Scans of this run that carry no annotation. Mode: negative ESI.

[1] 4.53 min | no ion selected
521.2509 / 50
564.5168 / 100
565.5840 / 28
576.0020 / 19
596.4187 / 26
619.2155 / 34
646.7703 / 67
649.5009 / 50
661.4177 / 19
709.0021 / 33
716.0903 / 44
760.5000 / 19
763.7502 / 32
786.0000 / 26
800.7359 / 31
803.0235 / 84
809.7519 / 64
814.8373 / 36

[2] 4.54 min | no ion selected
538.5000 / 9
550.7515 / 19
554.4236 / 86
556.7512 / 56
564.6740 / 76
620.5036 / 8
647.7534 / 19
659.5007 / 34
666.6667 / 22
673.0000 / 10
676.7599 / 62
683.2500 / 18
700.4214 / 66
706.0057 / 24
742.3333 / 13
746.0900 / 22
747.5833 / 8
881.0000 / 100

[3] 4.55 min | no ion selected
550.4069 / 100
564.3259 / 88
565.6157 / 22
659.6677 / 57
674.6743 / 17
716.5837 / 28
718.5833 / 17
722.8344 / 32
725.0833 / 20
766.3432 / 63
773.0833 / 41
786.3333 / 18
820.8355 / 50
837.4205 / 43
856.0945 / 44
857.7502 / 25
868.2500 / 19
872.0834 / 20

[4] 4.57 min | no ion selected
513.4225 / 37
550.4286 / 79
551.5859 / 46
552.7502 / 38
564.4389 / 100
565.3412 / 48
679.3351 / 41
700.5085 / 73
712.0852 / 41
721.5005 / 20
728.0003 / 92
748.2522 / 41
756.1667 / 34
762.4167 / 24
770.5007 / 55
793.0015 / 46
805.3340 / 41
807.7500 / 20

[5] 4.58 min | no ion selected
550.5002 / 30
564.4185 / 100
565.5643 / 14
569.3337 / 21
647.8412 / 10
700.5000 / 6
701.6068 / 38
702.4983 / 44
715.2516 / 16
739.5833 / 11
743.8333 / 9
763.5833 / 7
776.5983 / 9
784.2682 / 7
797.0142 / 41
859.1671 / 7
863.0881 / 6
869.6684 / 21

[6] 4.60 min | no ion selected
503.0936 / 13
519.1710 / 13
564.3972 / 100
608.0046 / 25
626.2515 / 26
631.5018 / 37
633.5057 / 14
663.1673 / 21
664.0847 / 15
700.3155 / 42
703.7373 / 17
762.0252 / 58
775.1671 / 27
830.0850 / 78
833.0836 / 41
838.0000 / 23
844.0834 / 12
897.1669 / 24

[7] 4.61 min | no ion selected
550.6513 / 70
564.6426 / 54
565.5847 / 42
573.8373 / 12
603.9185 / 50
627.3337 / 22
645.1667 / 36
657.6667 / 17
659.3333 / 13
687.8333 / 35
728.7509 / 31
745.0833 / 13
747.5841 / 11
779.0016 / 43
805.4174 / 27
807.6677 / 100
822.0020 / 63
835.5009 / 39

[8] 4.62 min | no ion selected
550.3523 / 22
564.6441 / 47
565.6505 / 34
569.0833 / 23
598.0836 / 83
619.9167 / 28
637.4202 / 21
689.2509 / 75
700.5692 / 29
704.9167 / 35
720.3340 / 58
721.7532 / 22
727.0000 / 22
757.3333 / 25
796.9167 / 62
842.3334 / 34
847.0000 / 34
881.2552 / 100

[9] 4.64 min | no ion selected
550.6667 / 100
564.4748 / 76
565.5252 / 27
566.2500 / 15
579.0846 / 44
599.0870 / 16
659.4217 / 25
674.6667 / 10
681.9171 / 60
684.8333 / 19
700.5648 / 10
739.7500 / 42
756.9167 / 10
762.3744 / 43
766.5018 / 43
767.4174 / 25
771.9174 / 42
773.2505 / 35

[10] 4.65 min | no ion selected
550.4844 / 33
551.3821 / 65
564.4575 / 60
565.7128 / 15
646.8333 / 27
667.0000 / 13
674.2514 / 14
675.3333 / 4
679.1673 / 100
683.5147 / 8
688.5000 / 10
695.1469 / 52
756.9359 / 6
766.5000 / 15
770.8333 / 51
774.2549 / 61
790.2500 / 29
865.0837 / 21

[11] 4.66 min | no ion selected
539.3333 / 13
540.5867 / 16
550.5992 / 26
551.7885 / 48
564.4891 / 100
565.7530 / 22
566.7500 / 13
619.5836 / 18
700.1559 / 13
722.2519 / 31
728.4169 / 36
760.2500 / 11
794.0110 / 16
801.2500 / 42
804.0862 / 46
810.7508 / 21
821.9173 / 15
833.3344 / 12

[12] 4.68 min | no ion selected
502.9885 / 14
550.5798 / 39
551.2500 / 23
561.2559 / 32
564.5139 / 100
589.9167 / 19
592.1667 / 9
601.2500 / 17
608.1681 / 36
670.9167 / 33
678.4167 / 24
697.1667 / 19
700.7500 / 12
734.9170 / 20
740.8375 / 43
798.0023 / 31
798.7500 / 8
833.6772 / 9

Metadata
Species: Mus musculus
Acquired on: TSQ Altis
Sample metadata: treatment: control diet (OpenStandard Diet); material: cerebrum (brain); sample source: Cerebrum
Project: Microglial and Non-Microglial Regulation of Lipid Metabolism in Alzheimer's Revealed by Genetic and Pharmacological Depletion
